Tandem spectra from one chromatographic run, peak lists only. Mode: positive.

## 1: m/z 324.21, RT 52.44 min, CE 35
strong (>30%): 268.1300
weak (<5%): 306.1718 212.0611 288.1243 288.9903 270.8502

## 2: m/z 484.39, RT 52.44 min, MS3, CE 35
strong (>30%): 234.1895 308.3304 322.4174 220.0867 467.2673 291.2780
medium (5-30%): 305.3310 334.4990

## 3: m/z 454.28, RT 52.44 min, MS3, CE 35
strong (>30%): 204.1547 292.3037 437.3602 308.3730 266.1400 234.0841 275.3200
medium (5-30%): 147.1703

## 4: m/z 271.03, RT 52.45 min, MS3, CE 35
strong (>30%): 253.1691 189.1542 186.9069 243.1348 126.9518
medium (5-30%): 177.0214 181.3381 225.0024 205.0679 235.0848

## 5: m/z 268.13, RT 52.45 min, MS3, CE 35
strong (>30%): 212.1199
weak (<5%): 252.2597 183.1609 184.0674

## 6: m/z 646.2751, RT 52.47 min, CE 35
strong (>30%): 484.3770 466.4289
medium (5-30%): 452.2335 382.1711 602.2787
weak (<5%): 615.7856 400.0361 533.9246 485.4873 575.5750

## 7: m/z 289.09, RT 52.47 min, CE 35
strong (>30%): 271.2165 127.0161
medium (5-30%): 252.9893 235.1833 144.9807 243.1913 199.0275 223.0826 260.9881 280.0444

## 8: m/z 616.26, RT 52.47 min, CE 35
strong (>30%): 454.3008 452.3447
medium (5-30%): 470.3187 598.4017 436.4270
weak (<5%): 469.7164 480.0349 597.2388 437.4437 580.5610

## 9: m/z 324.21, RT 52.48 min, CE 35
strong (>30%): 268.2578
medium (5-30%): 212.2368

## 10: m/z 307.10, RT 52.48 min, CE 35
strong (>30%): 289.1483 145.0476
medium (5-30%): 271.1838 241.0689 279.1326 253.1277 261.0697 246.9911
weak (<5%): 198.9668 265.1722

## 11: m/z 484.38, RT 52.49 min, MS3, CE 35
strong (>30%): 322.3465 234.1827 219.9355 467.3642 308.2868
medium (5-30%): 305.2655 466.4810 334.2999 290.4542 304.2106

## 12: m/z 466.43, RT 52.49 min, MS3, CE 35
strong (>30%): 247.3421 219.1814 234.3091
medium (5-30%): 305.3116 396.2616 177.4182 233.3755 176.8145

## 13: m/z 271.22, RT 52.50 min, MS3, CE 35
strong (>30%): 229.3862 243.2074 192.7688 169.3477 253.4225
medium (5-30%): 214.9659 138.9916 201.1577

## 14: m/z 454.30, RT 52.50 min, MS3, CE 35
strong (>30%): 437.0803 204.1576 292.3347 436.2952 308.3427
medium (5-30%): 220.2704 286.4658 163.1252 275.3926
weak (<5%): 355.4397

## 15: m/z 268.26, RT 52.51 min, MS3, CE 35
strong (>30%): 212.1119
medium (5-30%): 252.2145
weak (<5%): 149.2303

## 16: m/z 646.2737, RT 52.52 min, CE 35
strong (>30%): 484.3323
medium (5-30%): 466.3790
weak (<5%): 628.3784 573.2387 452.3611 470.4788 382.3504

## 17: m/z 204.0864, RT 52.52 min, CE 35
strong (>30%): 167.9133 113.9668 138.0009 186.0961
medium (5-30%): 125.8974 95.9561 155.9953 143.8878 149.9916
weak (<5%): 144.9133

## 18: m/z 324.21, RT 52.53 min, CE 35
strong (>30%): 268.1617
weak (<5%): 212.1718 306.1667 234.1640 307.0906

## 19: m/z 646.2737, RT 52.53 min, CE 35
strong (>30%): 485.3145 484.3237
medium (5-30%): 467.2755 471.2692 453.4448
weak (<5%): 466.1631 470.4652 629.4203 497.3557 573.4885

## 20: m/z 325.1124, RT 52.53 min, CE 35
strong (>30%): 269.2858 308.2526 289.9380 270.2976
medium (5-30%): 163.8382 215.1872 289.2960 271.9323 259.9036 268.2480

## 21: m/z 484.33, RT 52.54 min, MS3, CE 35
strong (>30%): 234.0364 322.1367 308.2173 466.4684 172.3919
medium (5-30%): 191.9683 467.3780 334.5427 220.1491 311.6665

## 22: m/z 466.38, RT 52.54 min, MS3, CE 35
strong (>30%): 232.9593 220.0345 247.2486 438.4403 451.4388 234.0902
medium (5-30%): 177.0920 219.0136 291.2034 305.5533

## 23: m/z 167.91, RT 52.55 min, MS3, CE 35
strong (>30%): 110.1158 149.9434 125.8895
medium (5-30%): 109.5066 126.8627 138.1084 98.7089
weak (<5%): 124.1098

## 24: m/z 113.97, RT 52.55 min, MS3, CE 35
strong (>30%): 95.9089

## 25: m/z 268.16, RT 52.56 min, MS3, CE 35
strong (>30%): 212.0345
medium (5-30%): 252.2607
weak (<5%): 184.0614 250.5923

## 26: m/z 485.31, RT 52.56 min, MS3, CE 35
strong (>30%): 234.2379 235.2192 468.3578 323.2761 220.1402 177.5011 309.2914 304.1731 221.3681 467.2407

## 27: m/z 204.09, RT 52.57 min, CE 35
strong (>30%): 168.0024 113.9683 186.0705
medium (5-30%): 137.9948 125.9910 155.9517 143.9673 95.8874 149.9655
weak (<5%): 161.9547

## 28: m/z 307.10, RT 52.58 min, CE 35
strong (>30%): 289.1800 145.0900
medium (5-30%): 271.1658 243.1715 195.0594 210.9782 181.1086 245.2441 229.0644 253.2532

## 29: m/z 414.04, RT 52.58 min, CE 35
strong (>30%): 324.1268 396.4487 378.0539 293.9404 252.1061 302.2481 395.3875 301.2106 326.3983 384.2994

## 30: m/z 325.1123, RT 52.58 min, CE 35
strong (>30%): 269.1693 289.8686 308.0739 163.0049
medium (5-30%): 268.1495 271.9823 317.7969 270.1048 280.0809 252.1884

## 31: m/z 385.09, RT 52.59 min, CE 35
strong (>30%): 367.0688 295.0212 325.0461 276.9183
medium (5-30%): 348.9420 339.1262 258.8972
weak (<5%): 300.9341 265.1124 323.2749

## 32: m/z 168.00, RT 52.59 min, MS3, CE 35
strong (>30%): 150.0439 109.9763 126.0401 137.9244
medium (5-30%): 121.8266 126.9716 140.0627 149.4061
weak (<5%): 123.7924 83.9026

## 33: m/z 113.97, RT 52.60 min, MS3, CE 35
strong (>30%): 95.9404

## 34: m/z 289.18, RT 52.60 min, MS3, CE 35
strong (>30%): 271.0161 260.9353 219.2501 213.0097 144.9254
medium (5-30%): 217.2175 244.8691 161.8579 183.4057 113.0162

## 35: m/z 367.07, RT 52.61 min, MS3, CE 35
strong (>30%): 348.9961
medium (5-30%): 357.7224 339.0890 313.0403 261.3542 331.2704 289.2352
weak (<5%): 306.2927

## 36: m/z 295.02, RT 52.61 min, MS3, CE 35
strong (>30%): 277.1420
medium (5-30%): 265.0342 246.6916 278.8008 286.3139

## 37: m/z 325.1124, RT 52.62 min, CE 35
strong (>30%): 288.8558 268.2101 269.2725
medium (5-30%): 271.0427 307.0865 259.1185 162.8978 144.9070 253.0477
weak (<5%): 265.2588

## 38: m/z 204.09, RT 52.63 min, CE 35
strong (>30%): 167.9246 113.9591 125.9071
medium (5-30%): 186.0297 138.0313 155.9521 95.8719 143.9927 150.0289
weak (<5%): 97.0583

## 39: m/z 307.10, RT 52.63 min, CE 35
strong (>30%): 289.0996 144.9656
medium (5-30%): 298.8105 271.1105 277.0919 266.9489 290.2180 225.0913 199.1729 126.9068

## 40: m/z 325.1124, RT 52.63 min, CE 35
strong (>30%): 269.2460 289.9247 308.1093 272.0724 236.2785 270.2071 268.2014 217.2152 280.0373 289.1294

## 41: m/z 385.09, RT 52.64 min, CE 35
strong (>30%): 366.9697 324.9600 294.7336 349.0861 277.2266
medium (5-30%): 337.0659 259.0928 340.1750 310.9954 306.9778

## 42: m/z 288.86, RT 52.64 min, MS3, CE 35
strong (>30%): 126.8797 191.2295 240.5763 144.9734
medium (5-30%): 189.0492

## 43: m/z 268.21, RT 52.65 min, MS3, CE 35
strong (>30%): 212.1038
medium (5-30%): 252.2785 212.9429

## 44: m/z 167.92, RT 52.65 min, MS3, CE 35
strong (>30%): 109.8900 150.0739 126.0446 138.0771
medium (5-30%): 122.1970 140.0953
weak (<5%): 124.1027

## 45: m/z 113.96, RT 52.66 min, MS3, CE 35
strong (>30%): 95.9068

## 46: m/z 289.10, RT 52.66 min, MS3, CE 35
strong (>30%): 271.1410 252.9487 127.0020
medium (5-30%): 109.1555 246.9829 181.2888 213.2127 159.0516 261.0553 185.1443

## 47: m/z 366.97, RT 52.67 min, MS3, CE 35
strong (>30%): 348.9643
medium (5-30%): 258.9855 276.9323 247.0443 285.2964 322.1217 306.8105 339.2139 283.2867 235.2397

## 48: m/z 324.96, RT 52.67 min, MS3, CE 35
strong (>30%): 307.0383 264.8458
medium (5-30%): 198.2385
weak (<5%): 294.9915

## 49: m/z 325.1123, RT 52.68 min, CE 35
strong (>30%): 268.1693 288.9329 269.1870
medium (5-30%): 307.0449 288.2924 270.9578 258.2851 162.9047 259.0215 253.0090

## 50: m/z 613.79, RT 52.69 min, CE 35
strong (>30%): 595.4538 345.3743 437.3434 232.0323 534.5549 273.8988 580.9852 560.6275 452.2166 493.1981

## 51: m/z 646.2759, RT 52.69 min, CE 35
strong (>30%): 485.3079 484.1982
medium (5-30%): 466.4215 453.4761 467.3391 452.2470 628.7634 632.5065 629.5179 534.1661

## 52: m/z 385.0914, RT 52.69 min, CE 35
strong (>30%): 367.0488 295.0458 325.0042 277.0796
medium (5-30%): 349.1740 259.0842
weak (<5%): 330.8477 283.2547 325.8950 319.1388

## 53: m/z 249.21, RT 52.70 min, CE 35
strong (>30%): 172.9596 231.0304
medium (5-30%): 114.9796 189.0126 171.0720 174.9334 116.9295 207.2115 200.1132 203.0880

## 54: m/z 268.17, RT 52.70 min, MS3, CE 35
strong (>30%): 212.0370
medium (5-30%): 252.0659
weak (<5%): 119.9365 177.7036 220.7490 213.1642 210.9637

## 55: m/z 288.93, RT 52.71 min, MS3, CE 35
strong (>30%): 271.3918 260.8046 198.3075 180.8685 253.1050

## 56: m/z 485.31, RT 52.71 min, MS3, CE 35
strong (>30%): 323.1622 220.1536 467.6375 221.0335
medium (5-30%): 468.4806 234.8512 234.0848 309.3702 308.4288 414.2482

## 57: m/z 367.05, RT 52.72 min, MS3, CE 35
strong (>30%): 348.9729
medium (5-30%): 336.3711 259.0502 306.9226 283.0485 161.1852 310.0641 330.8780
weak (<5%): 349.5961 256.1336

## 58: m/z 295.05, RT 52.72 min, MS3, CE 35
strong (>30%): 277.0834 265.2183
medium (5-30%): 276.4014 191.8814 74.8919

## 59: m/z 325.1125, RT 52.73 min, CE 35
strong (>30%): 288.8150 269.2389 268.1194
medium (5-30%): 307.1929 270.9913 258.9845 235.1290
weak (<5%): 162.9666 199.1123 261.2849

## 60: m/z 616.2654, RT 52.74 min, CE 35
strong (>30%): 454.2958 455.3058
medium (5-30%): 436.3489
weak (<5%): 437.2756 599.3762 470.5601 598.5005 452.3374 471.4252 563.4152

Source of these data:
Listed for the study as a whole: food metagenome, blank sample
Instrument: LTQ-FT (Thermo Fisher Scientific)
Sample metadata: organism: food metagenome; food: Honey
Study: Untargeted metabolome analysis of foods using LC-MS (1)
